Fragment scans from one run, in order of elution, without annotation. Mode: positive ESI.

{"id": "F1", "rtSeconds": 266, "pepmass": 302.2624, "mz": [119.0860, 123.1171, 136.0836, 137.0596, 183.1738, 217.0961, 222.1194, 226.0867, 226.1465, 236.2353, 237.2414, 238.2394, 261.1034, 264.2326, 266.2466, 267.2505, 284.2515, 285.2778], "RelativeIntensity": [4, 7, 5, 7, 6, 4, 4, 5, 4, 22, 4, 4, 4, 11, 100, 25, 6, 16]}

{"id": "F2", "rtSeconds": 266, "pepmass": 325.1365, "mz": [103.0521, 109.0283, 109.0636, 117.0682, 168.1408, 175.1526, 177.0515, 185.0936, 191.0738, 219.1036, 233.1179, 244.0901, 245.1504, 267.2608, 285.2787, 289.1819, 291.1886, 307.1971], "RelativeIntensity": [22, 15, 15, 15, 19, 16, 24, 19, 20, 24, 15, 15, 18, 19, 100, 28, 16, 18]}

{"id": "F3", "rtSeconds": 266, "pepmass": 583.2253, "mz": [102.0682, 121.0620, 142.0734, 143.0835, 146.0921, 157.1010, 165.0869, 173.1308, 177.1096, 199.1314, 235.1592, 239.1701, 279.8427, 449.2571, 567.3552, 581.3019, 581.3707, 583.2327], "RelativeIntensity": [11, 15, 10, 16, 10, 9, 9, 9, 9, 12, 11, 18, 10, 9, 10, 13, 26, 100]}

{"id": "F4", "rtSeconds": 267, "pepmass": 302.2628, "mz": [95.0854, 97.1025, 109.1000, 137.0589, 165.1661, 166.1256, 183.1742, 234.2200, 236.2359, 237.2406, 248.2362, 254.2502, 264.2364, 266.1389, 266.2477, 267.2493, 268.2578, 284.2573], "RelativeIntensity": [6, 4, 7, 4, 6, 3, 8, 4, 16, 5, 4, 5, 6, 4, 100, 23, 5, 16]}

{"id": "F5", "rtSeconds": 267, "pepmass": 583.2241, "mz": [80.0180, 105.0666, 121.1035, 124.0788, 133.0839, 168.1078, 177.1137, 190.1231, 198.0666, 210.1137, 221.1386, 243.1497, 261.1064, 265.1636, 326.9994, 579.3459, 580.3655, 581.2913], "RelativeIntensity": [34, 35, 35, 43, 48, 82, 69, 40, 34, 65, 100, 63, 47, 35, 40, 51, 41, 39]}

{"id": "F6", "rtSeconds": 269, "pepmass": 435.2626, "mz": [116.0594, 129.0019, 145.0654, 163.1081, 175.1130, 210.1571, 223.1132, 223.1370, 227.1289, 229.1343, 245.1377, 254.9717, 261.1516, 291.1971, 306.1806, 399.2616, 433.2198, 433.2520], "RelativeIntensity": [23, 22, 31, 22, 26, 22, 23, 21, 26, 23, 45, 23, 23, 41, 22, 37, 50, 100]}

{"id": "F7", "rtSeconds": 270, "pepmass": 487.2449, "mz": [105.0687, 109.0657, 125.0955, 141.0964, 227.1275, 228.1272, 243.1168, 245.1359, 261.1067, 281.1414, 281.1680, 293.1682, 299.1465, 300.1532, 451.2261, 452.2329, 469.2440, 470.2494], "RelativeIntensity": [13, 11, 16, 12, 67, 20, 14, 38, 24, 13, 12, 15, 23, 12, 15, 11, 100, 14]}

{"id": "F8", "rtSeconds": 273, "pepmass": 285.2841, "mz": [106.0845, 112.1181, 121.1057, 153.0924, 153.1244, 156.0611, 160.0477, 163.0878, 163.1487, 169.0547, 183.0659, 190.1698, 209.1553, 215.1991, 221.0924, 240.2324, 241.2355, 242.2392], "RelativeIntensity": [12, 12, 12, 13, 14, 14, 14, 13, 13, 13, 15, 12, 15, 14, 13, 100, 18, 15]}

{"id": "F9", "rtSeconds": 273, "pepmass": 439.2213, "mz": [105.0687, 153.0211, 161.0932, 164.0769, 183.1378, 232.1233, 249.1857, 283.1550, 289.1042, 304.1591, 310.6952, 358.1938, 388.2113, 407.2820, 421.1851, 436.2723, 437.2099, 437.2481], "RelativeIntensity": [62, 64, 58, 56, 60, 69, 53, 62, 53, 73, 53, 58, 56, 84, 80, 89, 93, 100]}

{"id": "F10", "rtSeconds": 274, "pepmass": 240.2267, "mz": [97.0634, 97.0947, 99.0399, 105.0327, 106.0360, 111.0806, 115.0528, 163.0746, 164.0774, 166.0822, 181.1254, 196.1018, 200.0639, 209.1237, 219.0855, 221.1841, 223.0983, 230.1043], "RelativeIntensity": [9, 9, 10, 80, 8, 7, 9, 100, 16, 7, 8, 9, 8, 10, 9, 8, 8, 12]}

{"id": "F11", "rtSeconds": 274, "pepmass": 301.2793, "mz": [95.0913, 97.1006, 113.0597, 121.0996, 133.0986, 139.1149, 199.0500, 225.1908, 237.1482, 240.2305, 241.2340, 261.1063, 263.0280, 266.1975, 267.1808, 285.2788, 288.1314, 299.1848], "RelativeIntensity": [7, 6, 7, 10, 6, 6, 7, 8, 7, 100, 14, 11, 7, 6, 8, 7, 6, 6]}

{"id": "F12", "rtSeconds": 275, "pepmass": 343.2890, "mz": [105.0324, 163.0742, 164.0770, 240.2317, 241.2348, 343.2928], "RelativeIntensity": [7, 24, 4, 100, 17, 4]}

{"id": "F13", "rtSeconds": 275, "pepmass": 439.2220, "mz": [111.0806, 112.0844, 117.0704, 183.1404, 211.0861, 232.1323, 237.1481, 250.1092, 263.2150, 285.2296, 313.1953, 369.1888, 386.1183, 399.1061, 407.3060, 407.7836, 436.2652, 439.2273], "RelativeIntensity": [8, 8, 7, 8, 7, 8, 9, 11, 8, 8, 8, 13, 9, 8, 8, 7, 14, 100]}

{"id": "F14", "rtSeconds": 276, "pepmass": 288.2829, "mz": [106.0845, 111.1162, 113.0593, 123.1173, 147.1176, 163.0268, 164.0820, 189.1266, 196.9965, 226.2533, 237.2189, 241.2354, 246.0790, 254.2470, 255.2480, 272.2569, 273.2612, 286.2828], "RelativeIntensity": [92, 23, 36, 35, 23, 37, 23, 27, 23, 27, 37, 34, 30, 84, 40, 100, 57, 36]}

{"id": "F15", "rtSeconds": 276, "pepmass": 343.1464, "mz": [95.0467, 105.0323, 137.0939, 153.0899, 163.0747, 164.0774, 181.1201, 195.0952, 218.1197, 235.1074, 240.2298, 240.2721, 245.1411, 259.2114, 275.0871, 289.1815, 291.1563, 307.1875], "RelativeIntensity": [13, 43, 7, 8, 100, 21, 7, 6, 7, 8, 34, 8, 13, 6, 7, 6, 7, 6]}

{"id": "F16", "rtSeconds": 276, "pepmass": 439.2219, "mz": [97.9626, 113.1140, 127.0135, 137.0078, 139.1102, 165.0486, 171.0354, 185.1287, 217.0902, 243.1219, 245.0784, 267.1812, 308.2714, 403.2197, 405.2583, 436.2746, 437.2578, 439.2282], "RelativeIntensity": [8, 8, 9, 7, 8, 8, 8, 7, 7, 8, 14, 7, 9, 8, 12, 16, 18, 100]}

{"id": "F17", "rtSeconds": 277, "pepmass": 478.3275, "mz": [123.0432, 167.1086, 195.0952, 251.1227, 287.0356, 290.1463, 294.0880, 297.2296, 316.2839, 317.2880, 346.1652, 370.1751, 378.6848, 403.8547, 423.2481, 424.2672, 425.2670, 460.3372], "RelativeIntensity": [6, 6, 6, 6, 6, 6, 6, 6, 100, 17, 6, 6, 7, 8, 8, 6, 8, 7]}

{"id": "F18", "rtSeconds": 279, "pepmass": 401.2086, "mz": [120.0948, 155.0568, 163.0734, 181.0826, 183.1001, 201.1095, 213.1255, 225.1789, 227.1270, 228.1314, 266.1169, 269.1379, 274.1053, 279.1646, 281.1746, 289.2225, 354.1938, 399.2355], "RelativeIntensity": [31, 28, 43, 30, 48, 96, 28, 33, 100, 27, 28, 31, 27, 27, 28, 28, 30, 53]}

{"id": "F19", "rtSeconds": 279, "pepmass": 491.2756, "mz": [101.0594, 111.0431, 129.0509, 183.1027, 201.1110, 202.1129, 255.1572, 273.1692, 274.1725, 401.2166, 402.2191, 473.2726, 474.2769, 475.2880], "RelativeIntensity": [8, 11, 5, 3, 20, 3, 3, 100, 12, 65, 24, 39, 9, 4]}

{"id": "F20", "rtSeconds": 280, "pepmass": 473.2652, "mz": [99.0439, 111.0443, 129.0516, 157.0885, 163.0725, 178.1357, 181.0585, 183.1032, 197.0622, 201.1095, 245.1360, 255.1574, 261.1076, 262.1140, 401.2146, 402.2176, 435.2709, 441.2414], "RelativeIntensity": [23, 43, 31, 23, 29, 24, 25, 40, 25, 100, 27, 35, 95, 34, 96, 69, 31, 36]}

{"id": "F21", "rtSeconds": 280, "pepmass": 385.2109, "mz": [99.0419, 129.0516, 161.1336, 211.1237, 243.1684, 247.1374, 249.0727, 257.1286, 265.1184, 269.1673, 275.1596, 277.2148, 299.0766, 331.1543, 349.2386, 361.2481, 367.2432, 383.1954], "RelativeIntensity": [49, 56, 51, 89, 56, 47, 47, 58, 51, 62, 100, 62, 53, 53, 58, 51, 51, 51]}

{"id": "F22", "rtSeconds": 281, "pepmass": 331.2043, "mz": [105.0324, 120.9057, 120.9215, 121.0970, 149.0591, 150.0653, 161.1310, 171.1031, 177.1579, 181.1254, 189.1105, 194.9953, 197.0011, 207.0587, 277.1750, 279.1925, 287.1333, 316.2781], "RelativeIntensity": [31, 5, 5, 7, 100, 12, 10, 14, 5, 5, 18, 7, 7, 5, 6, 12, 5, 8]}

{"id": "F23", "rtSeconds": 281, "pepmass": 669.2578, "mz": [105.0340, 123.1204, 125.0560, 135.1154, 169.0991, 185.1350, 204.1140, 263.1732, 276.0244, 294.2107, 331.1641, 348.1841, 353.1888, 369.1662, 428.0143, 431.2534, 510.9452, 529.2396], "RelativeIntensity": [35, 57, 36, 37, 100, 40, 37, 33, 33, 32, 33, 36, 35, 35, 40, 37, 35, 33]}

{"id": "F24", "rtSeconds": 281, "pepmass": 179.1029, "mz": [91.0540, 97.9923, 103.0528, 105.0322, 106.0809, 107.0486, 115.0537, 117.0715, 118.0777, 121.0598, 121.0992, 123.0436, 144.0399, 148.0442, 159.0757, 161.0949, 162.0971, 179.1054], "RelativeIntensity": [2, 3, 3, 2, 2, 2, 3, 2, 4, 2, 4, 20, 2, 2, 2, 14, 3, 100]}

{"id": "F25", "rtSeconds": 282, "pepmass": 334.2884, "mz": [102.0549, 105.0348, 120.0665, 120.9087, 149.0589, 150.0616, 169.0857, 218.1079, 245.2189, 251.2377, 277.0956, 280.2037, 280.2637, 281.2665, 298.2724, 299.2826, 316.2826, 317.2866], "RelativeIntensity": [11, 15, 10, 7, 60, 12, 8, 6, 6, 7, 6, 7, 17, 8, 18, 7, 100, 23]}

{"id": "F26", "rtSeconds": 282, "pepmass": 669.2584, "mz": [107.0548, 141.0687, 168.0918, 185.0963, 233.1240, 280.2592, 316.2833, 328.1294, 356.2719, 369.1653, 386.2160, 429.1758, 493.2419, 501.6893, 511.1295, 549.2201, 610.2545, 667.3685], "RelativeIntensity": [96, 89, 59, 93, 59, 72, 100, 63, 72, 67, 80, 70, 85, 76, 59, 80, 70, 72]}

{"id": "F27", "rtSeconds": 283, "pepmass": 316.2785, "mz": [105.0330, 149.0590, 150.0631, 197.1895, 214.2159, 248.2370, 250.2520, 251.2533, 262.2481, 263.2341, 268.2631, 278.2455, 279.2510, 280.2629, 281.2662, 282.2692, 298.2726, 299.2757], "RelativeIntensity": [3, 10, 2, 7, 5, 5, 18, 5, 3, 5, 3, 5, 2, 100, 18, 3, 13, 3]}

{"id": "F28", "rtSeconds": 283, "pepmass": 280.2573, "mz": [95.0486, 106.0615, 135.0776, 163.0802, 175.0262, 185.1369, 191.1114, 195.0952, 199.1426, 205.0923, 237.1513, 250.2455, 260.2367, 263.1637, 265.1397, 265.2479, 278.1833, 280.2610], "RelativeIntensity": [11, 6, 13, 6, 6, 7, 6, 7, 7, 7, 8, 8, 11, 7, 9, 7, 16, 100]}

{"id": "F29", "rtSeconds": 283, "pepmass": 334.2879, "mz": [105.0323, 136.0808, 149.0591, 151.1014, 161.0907, 236.0931, 242.9267, 248.0227, 253.0534, 262.2129, 270.2873, 279.2322, 293.1725, 295.1186, 296.0517, 297.1783, 316.2834, 334.2914], "RelativeIntensity": [36, 12, 100, 7, 8, 8, 7, 8, 11, 7, 8, 8, 8, 7, 7, 7, 9, 7]}

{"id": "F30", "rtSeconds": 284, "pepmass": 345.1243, "mz": [95.0874, 105.0328, 106.0348, 107.0856, 111.0438, 121.1036, 145.0665, 147.0718, 163.0745, 164.0789, 171.0380, 177.0906, 209.1175, 223.0879, 240.2332, 293.2305, 308.1876, 343.1129], "RelativeIntensity": [3, 31, 5, 7, 6, 3, 3, 3, 100, 19, 4, 15, 10, 6, 7, 3, 9, 4]}

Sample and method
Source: Homo sapiens
MS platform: maXis
Preparation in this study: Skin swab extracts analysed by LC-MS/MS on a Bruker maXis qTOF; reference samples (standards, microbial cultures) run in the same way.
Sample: material: skin swab
Project: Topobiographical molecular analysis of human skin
